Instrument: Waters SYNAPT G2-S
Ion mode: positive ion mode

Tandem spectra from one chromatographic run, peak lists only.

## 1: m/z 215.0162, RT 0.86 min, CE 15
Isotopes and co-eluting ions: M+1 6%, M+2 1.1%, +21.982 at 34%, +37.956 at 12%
dominant (30-100%) | 112.076, 116.071, 118.920, 119.967, 123.952, 128.158, 129.889, 130.052, 135.874, 138.183, 145.010, 145.017, 148.023, 149.143, 157.113, 158.081, 158.093, 158.918, 159.207, 160.062, 160.210, 171.984, 179.043, 193.786, 195.182, 198.018, 206.847, 210.003

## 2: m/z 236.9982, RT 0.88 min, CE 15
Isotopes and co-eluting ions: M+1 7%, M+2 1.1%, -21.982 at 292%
dominant (30-100%) | 103.012, 109.076, 111.946, 121.073, 126.103, 132.988, 133.048, 133.988, 136.929, 136.981, 147.005, 150.032, 166.088, 176.185, 178.088, 180.117, 196.108, 197.143, 220.191, 221.237, 230.178
intermediate (10-30%) | 136.041, 146.095, 156.101, 170.091, 193.110, 196.826

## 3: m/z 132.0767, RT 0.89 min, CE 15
dominant (30-100%) | 116.048

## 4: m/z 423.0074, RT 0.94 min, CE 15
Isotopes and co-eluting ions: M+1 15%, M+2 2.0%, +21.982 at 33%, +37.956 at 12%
dominant (30-100%) | 124.991
intermediate (10-30%) | 106.981, 126.969, 168.980
minor (0-10%) | 108.961, 115.006, 122.976, 123.979, 125.994, 129.995, 136.928, 136.937, 140.988, 150.972, 160.997, 179.036, 181.062, 186.991, 191.005, 222.956, 230.981, 231.083, 234.009, 234.967, 250.079, 256.087, 277.894, 337.152

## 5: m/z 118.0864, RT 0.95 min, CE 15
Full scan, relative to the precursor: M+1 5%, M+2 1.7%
dominant (30-100%) | 106.008

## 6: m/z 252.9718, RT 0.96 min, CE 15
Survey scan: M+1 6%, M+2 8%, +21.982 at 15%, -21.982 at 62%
dominant (30-100%) | 108.070, 109.011, 111.045, 119.036, 136.062, 145.063, 148.950, 150.054, 152.109, 162.078, 163.079, 192.049, 193.095, 194.088, 195.958, 206.065
intermediate (10-30%) | 119.050, 120.042, 126.057, 138.018, 139.038, 140.055, 149.060, 152.069, 157.087, 169.054, 188.055, 188.061

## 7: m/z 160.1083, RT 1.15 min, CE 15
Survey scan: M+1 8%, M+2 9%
dominant (30-100%) | 100.080, 101.060, 103.093, 104.059, 104.093, 117.963, 118.039, 118.066, 132.047, 134.122, 143.061, 158.061

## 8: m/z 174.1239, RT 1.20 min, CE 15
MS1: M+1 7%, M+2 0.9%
dominant (30-100%) | 104.072, 147.017, 160.071, 166.169, 174.124
intermediate (10-30%) | 110.062, 110.960, 110.974, 118.919, 132.042, 132.046, 132.084, 144.080, 148.941, 152.984, 155.865, 156.042, 158.058, 161.938, 162.920, 172.120
minor (0-10%) | 106.993, 118.013, 121.052, 128.897, 130.064, 133.074, 152.026

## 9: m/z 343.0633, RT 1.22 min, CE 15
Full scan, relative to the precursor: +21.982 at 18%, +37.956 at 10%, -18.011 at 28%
dominant (30-100%) | 105.020, 106.997, 127.955, 136.930, 152.070, 155.019, 155.058, 164.929, 167.001, 167.032, 169.995, 181.966, 190.873, 191.917, 203.026, 207.047, 220.103, 220.978, 233.112, 238.002, 270.948, 284.954, 302.984
intermediate (10-30%) | 160.038, 163.932, 186.002, 187.058, 228.146

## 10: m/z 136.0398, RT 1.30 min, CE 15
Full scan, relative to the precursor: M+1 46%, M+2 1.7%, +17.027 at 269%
dominant (30-100%) | 118.065, 119.036, 120.032, 121.039, 122.025, 131.003
intermediate (10-30%) | 112.085

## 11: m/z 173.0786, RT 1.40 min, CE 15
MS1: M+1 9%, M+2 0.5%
dominant (30-100%) | 125.070, 130.064, 132.045
intermediate (10-30%) | 120.046, 125.040, 128.071, 129.067, 132.067, 133.049, 140.038, 141.077, 144.038, 146.094, 155.035, 157.090, 158.058, 158.985, 166.023, 170.882
minor (0-10%) | 117.052, 118.924, 131.070, 132.078

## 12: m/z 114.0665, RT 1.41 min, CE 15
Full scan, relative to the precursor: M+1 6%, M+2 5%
dominant (30-100%) | 114.067, 114.111

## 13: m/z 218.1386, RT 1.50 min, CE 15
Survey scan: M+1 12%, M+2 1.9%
dominant (30-100%) | 130.066, 132.045, 158.061
intermediate (10-30%) | 104.049, 157.076
minor (0-10%) | 103.054, 103.057, 112.074, 116.063, 118.919, 128.052, 131.068, 133.051, 136.113, 143.060, 158.988, 159.069, 175.085, 175.090, 176.071

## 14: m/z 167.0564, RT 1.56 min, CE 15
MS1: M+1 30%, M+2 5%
dominant (30-100%) | 124.050, 167.057
intermediate (10-30%) | 150.030
minor (0-10%) | 103.053, 109.074, 110.034, 119.070, 120.080, 123.057, 124.087, 125.008, 125.047, 125.070, 127.049, 136.031, 138.055, 140.081, 141.056, 149.046, 151.031, 151.038

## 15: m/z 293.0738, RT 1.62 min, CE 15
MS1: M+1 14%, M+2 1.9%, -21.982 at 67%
dominant (30-100%) | 109.076, 131.047, 133.073, 133.094, 143.072, 157.032, 161.032, 161.036, 161.073, 161.092, 162.035, 162.076, 167.011, 169.934, 171.055, 178.087, 180.979, 181.054, 188.117, 190.024, 202.931, 204.103, 208.023, 228.919, 230.139, 237.079, 254.983, 256.063

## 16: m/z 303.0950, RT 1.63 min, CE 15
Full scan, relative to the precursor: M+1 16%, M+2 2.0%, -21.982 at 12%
dominant (30-100%) | 122.069, 122.073, 144.047, 151.049, 220.977, 221.000, 286.066, 303.097
intermediate (10-30%) | 103.972, 126.074, 128.987, 134.975, 152.031, 164.083, 164.088, 167.055, 173.108, 175.026, 179.982, 181.075, 184.049, 206.192, 218.977, 219.091, 236.988, 239.079, 247.040, 277.090

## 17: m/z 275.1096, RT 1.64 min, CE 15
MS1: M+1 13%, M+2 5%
dominant (30-100%) | 103.053, 120.082, 178.213, 201.046, 275.110
intermediate (10-30%) | 100.024, 110.977, 113.010, 117.053, 124.006, 127.010, 130.065, 130.086, 132.064, 145.037, 147.070, 153.001, 155.055, 167.920, 176.104, 188.034, 189.024, 194.975, 197.026, 215.033, 218.973, 242.046, 255.086

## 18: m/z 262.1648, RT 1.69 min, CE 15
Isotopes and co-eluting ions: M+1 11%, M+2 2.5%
dominant (30-100%) | 105.031, 114.068, 116.977, 130.050, 144.102, 146.071, 148.089, 152.962, 157.076, 158.069, 176.999, 190.088, 199.073, 200.117, 204.084, 205.003, 206.087, 206.958, 208.094, 218.080, 237.157, 262.166
intermediate (10-30%) | 106.055, 130.164, 145.105, 163.981, 204.116, 221.130

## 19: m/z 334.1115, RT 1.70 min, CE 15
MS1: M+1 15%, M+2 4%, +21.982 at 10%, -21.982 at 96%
dominant (30-100%) | 202.070
intermediate (10-30%) | 109.067, 137.061, 144.101, 160.992, 334.112
minor (0-10%) | 107.049, 109.063, 121.029, 123.055, 138.064, 139.005, 148.117, 152.988, 154.066, 158.029, 159.068, 162.130, 168.011, 183.033, 190.018, 198.094, 202.959, 205.001, 219.990, 228.143, 258.015, 313.888

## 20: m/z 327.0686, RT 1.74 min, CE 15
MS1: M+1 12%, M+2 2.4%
dominant (30-100%) | 194.103
intermediate (10-30%) | 136.040, 149.046, 195.107
minor (0-10%) | 108.043, 124.051, 151.037, 195.099, 231.134, 327.066

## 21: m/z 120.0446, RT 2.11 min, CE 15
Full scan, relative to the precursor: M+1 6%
dominant (30-100%) | 104.059, 118.291

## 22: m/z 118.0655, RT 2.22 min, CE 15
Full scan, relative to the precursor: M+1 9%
dominant (30-100%) | 118.066
minor (0-10%) | 117.284

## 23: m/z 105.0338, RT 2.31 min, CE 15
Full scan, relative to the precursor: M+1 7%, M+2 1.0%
dominant (30-100%) | 105.034
intermediate (10-30%) | 100.079

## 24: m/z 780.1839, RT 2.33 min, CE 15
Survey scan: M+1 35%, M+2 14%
dominant (30-100%) | 231.099, 239.079, 245.063, 257.978, 259.076, 265.114, 275.053, 287.098, 290.212, 297.044, 303.064, 383.055, 412.083, 413.082, 414.989, 419.737, 447.838, 482.148, 492.755, 498.081, 504.226, 532.279, 532.928, 541.156, 604.308, 606.186, 607.190, 610.952

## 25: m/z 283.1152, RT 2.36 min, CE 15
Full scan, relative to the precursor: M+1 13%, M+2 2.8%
dominant (30-100%) | 283.114
minor (0-10%) | 124.009, 125.005, 127.930, 134.096, 137.060, 143.162, 151.049, 156.094, 157.016, 160.012, 162.093, 167.010, 169.079, 169.963, 173.094, 174.089, 180.079, 182.007, 194.119, 195.976, 197.955, 202.891, 216.231, 220.095, 223.969, 267.174, 276.982

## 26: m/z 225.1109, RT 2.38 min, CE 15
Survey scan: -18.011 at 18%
dominant (30-100%) | 102.033, 106.067, 115.056, 121.064, 139.053, 144.088, 149.025, 171.070, 177.152, 199.121
intermediate (10-30%) | 114.068, 121.029, 125.035, 130.063, 132.052, 132.903, 144.057, 145.069, 150.091, 154.078, 167.072, 167.917, 168.082, 178.081, 187.009, 199.039, 201.062, 212.109

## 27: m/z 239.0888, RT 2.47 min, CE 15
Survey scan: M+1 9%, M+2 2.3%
dominant (30-100%) | 107.048, 107.086, 118.042, 119.905, 121.981, 128.062, 131.087, 133.086, 135.038, 136.929, 138.992, 139.005, 139.924, 142.070, 149.094, 154.084, 160.080, 160.992, 161.098, 163.115, 178.041, 181.078, 188.985, 192.104, 196.084, 197.995, 223.076, 239.086

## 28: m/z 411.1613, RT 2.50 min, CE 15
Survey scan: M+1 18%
dominant (30-100%) | 235.130
intermediate (10-30%) | 236.133
minor (0-10%) | 237.134, 411.159

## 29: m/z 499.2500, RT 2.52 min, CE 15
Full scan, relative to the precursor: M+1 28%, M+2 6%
dominant (30-100%) | 323.219, 499.250
intermediate (10-30%) | 324.223
minor (0-10%) | 185.015, 199.990, 240.949, 263.019, 287.021, 323.144, 323.150, 323.182, 325.144, 325.158, 325.181, 325.226, 326.133, 327.136, 346.058

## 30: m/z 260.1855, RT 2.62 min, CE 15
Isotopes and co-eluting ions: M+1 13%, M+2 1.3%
dominant (30-100%) | 117.070, 119.086, 121.103, 123.114, 128.066, 132.081, 132.989, 135.081, 141.071, 143.015, 144.104, 145.105, 147.082, 154.064, 169.016, 171.057, 172.075, 176.130, 177.989, 181.074, 188.044, 201.111, 203.107, 213.091, 216.079, 219.071, 243.087, 260.187

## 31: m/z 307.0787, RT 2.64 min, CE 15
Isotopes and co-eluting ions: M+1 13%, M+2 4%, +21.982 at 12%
dominant (30-100%) | 107.027, 110.039, 112.008, 121.832, 124.133, 127.054, 127.121, 129.949, 130.069, 131.087, 132.042, 138.861, 145.889, 148.096, 155.974, 162.068, 170.032, 185.038, 193.988, 207.110, 226.880, 232.118, 236.059, 236.151, 241.770, 256.733, 293.949, 295.945

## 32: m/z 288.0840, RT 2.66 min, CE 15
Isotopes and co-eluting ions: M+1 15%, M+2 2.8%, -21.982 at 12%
dominant (30-100%) | 120.088, 126.039, 130.075, 131.069, 132.971, 133.067, 133.983, 143.070, 143.074, 145.985, 151.978, 156.082, 161.027, 163.978, 168.082, 172.076, 175.009, 186.092, 191.005, 191.075, 200.072, 205.047, 214.015, 225.070, 227.079, 261.115, 270.079, 288.084

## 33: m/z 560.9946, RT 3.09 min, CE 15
dominant (30-100%) | 105.072, 123.011, 133.092, 148.109, 157.101, 180.102, 192.090, 224.027, 228.047, 241.132, 242.195, 252.118, 259.081, 265.330, 275.092, 285.117, 307.092, 326.030, 328.095, 358.769, 368.186, 386.192, 387.215, 390.661, 416.140, 434.189, 519.113, 549.029

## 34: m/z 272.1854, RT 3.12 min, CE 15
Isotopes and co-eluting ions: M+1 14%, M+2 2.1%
dominant (30-100%) | 100.039, 105.070, 107.895, 112.951, 124.008, 128.061, 128.072, 129.071, 130.080, 131.019, 138.877, 142.902, 144.103, 145.064, 149.029, 152.985, 163.001, 167.010, 171.122, 172.088, 173.133, 180.199, 195.072, 221.974, 222.168, 249.193, 255.098, 266.948

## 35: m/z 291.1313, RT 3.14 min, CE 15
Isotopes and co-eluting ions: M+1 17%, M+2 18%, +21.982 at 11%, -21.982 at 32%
dominant (30-100%) | 178.003, 291.130
intermediate (10-30%) | 105.071, 112.921, 115.053, 119.086, 131.085, 135.013, 143.035, 144.096, 148.015, 159.115, 175.075, 175.977, 185.096, 188.118, 194.015, 197.100, 203.015, 203.043, 212.149, 217.015, 225.044, 232.984, 245.125, 246.113, 249.989, 274.111

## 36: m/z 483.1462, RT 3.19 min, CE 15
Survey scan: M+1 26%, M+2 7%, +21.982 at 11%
dominant (30-100%) | 307.115
intermediate (10-30%) | 308.119
minor (0-10%) | 184.012, 184.179, 247.103, 289.107, 305.226, 309.111, 483.141

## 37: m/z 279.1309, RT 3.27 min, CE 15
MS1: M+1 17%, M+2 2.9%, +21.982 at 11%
dominant (30-100%) | 101.038, 118.922, 126.033, 131.019, 133.102, 136.930, 147.992, 150.078, 151.078, 153.024, 153.070, 153.962, 159.118, 166.066, 169.058, 176.046, 178.124, 179.152, 193.051, 194.053, 195.011, 200.039, 201.047, 210.129, 221.117, 229.122, 234.038, 237.045

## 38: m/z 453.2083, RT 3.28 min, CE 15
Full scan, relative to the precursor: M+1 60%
dominant (30-100%) | 149.100, 187.086, 199.019, 213.050, 215.035, 276.165, 277.144, 277.171, 277.180, 278.149, 278.185, 286.995, 328.010, 351.092, 453.207
intermediate (10-30%) | 127.006, 127.993, 130.934, 136.118, 163.079, 235.038, 278.045, 281.176, 309.896, 320.147, 340.911, 348.081, 436.725

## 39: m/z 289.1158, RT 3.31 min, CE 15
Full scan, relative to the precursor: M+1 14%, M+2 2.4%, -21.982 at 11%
dominant (30-100%) | 201.101, 289.115
intermediate (10-30%) | 103.053, 111.892, 133.101, 133.982, 137.059, 146.033, 146.957, 161.978, 163.181, 171.179, 191.981, 197.078, 202.082, 209.946, 246.940, 248.170, 262.763, 270.907
minor (0-10%) | 105.044, 131.162, 135.052, 138.863, 139.175, 141.853, 157.099, 247.107

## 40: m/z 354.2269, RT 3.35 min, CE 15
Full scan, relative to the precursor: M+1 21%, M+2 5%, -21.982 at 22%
dominant (30-100%) | 108.996, 121.977, 133.980, 145.102, 147.116, 149.060, 153.983, 157.028, 165.059, 188.029, 188.864, 195.087, 197.035, 200.066, 206.042, 207.029, 207.070, 218.012, 227.053, 233.011, 234.865, 237.044, 245.950, 257.062, 295.154, 301.168, 311.182, 345.818

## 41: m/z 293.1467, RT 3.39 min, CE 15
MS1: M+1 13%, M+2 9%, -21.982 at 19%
dominant (30-100%) | 107.967, 109.061, 110.977, 133.980, 151.049, 161.977, 163.992, 172.051, 175.046, 186.152, 188.814, 243.284, 252.008, 293.144, 293.150
intermediate (10-30%) | 115.057, 116.110, 147.013, 159.179, 160.053, 166.978, 171.045, 191.985, 192.879, 203.068, 215.863, 255.268, 277.120

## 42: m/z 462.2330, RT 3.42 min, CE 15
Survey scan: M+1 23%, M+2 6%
dominant (30-100%) | 462.233
minor (0-10%) | 126.947, 151.037, 161.066, 185.982, 227.118, 227.130, 231.004, 237.049, 245.048, 253.014, 258.140, 261.061, 269.188, 271.046, 271.964, 285.069, 286.198, 287.097, 287.207, 291.193, 320.130, 320.139, 321.128, 347.018, 426.234, 444.153, 444.227

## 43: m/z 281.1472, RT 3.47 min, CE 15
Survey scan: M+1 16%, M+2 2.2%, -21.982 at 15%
dominant (30-100%) | 151.048, 169.060, 198.933
intermediate (10-30%) | 108.031, 108.974, 112.903, 118.005, 123.056, 127.040, 131.002, 131.085, 131.974, 133.983, 146.052, 148.017, 151.038, 151.054, 167.016, 171.917, 180.103, 197.986, 202.169, 207.090, 218.978, 239.005, 259.892, 267.049, 281.145

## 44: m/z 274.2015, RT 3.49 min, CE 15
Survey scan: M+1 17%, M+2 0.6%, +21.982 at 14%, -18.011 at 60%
dominant (30-100%) | 112.989, 121.032, 130.064, 131.048, 132.079, 132.906, 133.910, 141.019, 149.098, 149.908, 150.915, 155.060, 157.024, 170.109, 173.134, 174.054, 177.091, 180.175, 186.057, 190.035, 201.059, 203.068, 208.170, 212.107, 219.036, 220.172, 231.140, 252.953

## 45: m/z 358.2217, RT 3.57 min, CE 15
dominant (30-100%) | 108.071, 124.039, 133.914, 136.111, 138.067, 151.087, 161.134, 173.987, 175.042, 183.101, 189.093, 190.098, 197.049, 216.079, 219.038, 221.081, 221.088, 235.105, 235.118, 236.051, 239.092, 279.860, 298.072, 313.133, 314.144, 314.321, 320.796, 348.818

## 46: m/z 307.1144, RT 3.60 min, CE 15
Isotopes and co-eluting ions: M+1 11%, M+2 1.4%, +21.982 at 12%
dominant (30-100%) | 166.086, 209.873, 209.879, 250.899
intermediate (10-30%) | 118.061, 119.947, 122.081, 192.136, 192.876, 210.870, 223.036, 223.964, 225.091, 227.882, 236.964, 248.779, 290.140
minor (0-10%) | 117.003, 124.075, 160.915, 165.057, 180.981, 191.865, 209.065, 227.889, 235.190, 243.097, 295.859

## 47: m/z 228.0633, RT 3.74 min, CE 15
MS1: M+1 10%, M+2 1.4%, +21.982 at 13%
dominant (30-100%) | 113.991, 117.015, 128.064, 130.070, 130.909, 132.057, 147.044, 149.907, 150.916, 151.912, 157.984, 159.997, 163.065, 165.072, 172.936, 178.914, 179.086, 187.006, 188.994
intermediate (10-30%) | 105.068, 114.093, 143.085, 147.998, 171.090, 172.040, 201.055, 204.770, 220.209

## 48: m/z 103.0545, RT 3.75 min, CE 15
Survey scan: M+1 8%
dominant (30-100%) | 103.055

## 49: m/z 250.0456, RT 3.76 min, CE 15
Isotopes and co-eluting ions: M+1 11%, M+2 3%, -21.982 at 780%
dominant (30-100%) | 132.904, 149.906, 150.914, 190.936
intermediate (10-30%) | 125.030, 127.055, 143.087, 145.026, 149.058, 150.906, 165.060, 167.092, 167.912, 168.215, 178.909, 202.079, 206.998
minor (0-10%) | 118.073, 126.045, 129.028, 138.984, 151.921, 155.020, 177.126, 180.982, 206.081, 225.058, 228.077

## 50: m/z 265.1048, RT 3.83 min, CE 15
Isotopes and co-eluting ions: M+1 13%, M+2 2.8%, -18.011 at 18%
dominant (30-100%) | 105.034, 107.086, 116.052, 118.077, 119.050, 131.085, 133.066, 147.982, 149.976, 152.063, 156.889, 163.024, 165.055, 165.061, 178.911, 179.054, 179.089, 180.925, 181.946, 191.036, 204.106, 206.053, 210.034, 211.089, 222.879, 225.874, 227.124, 239.941

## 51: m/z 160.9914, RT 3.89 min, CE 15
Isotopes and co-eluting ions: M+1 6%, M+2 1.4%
dominant (30-100%) | 103.009, 106.071, 117.067, 141.086, 149.057
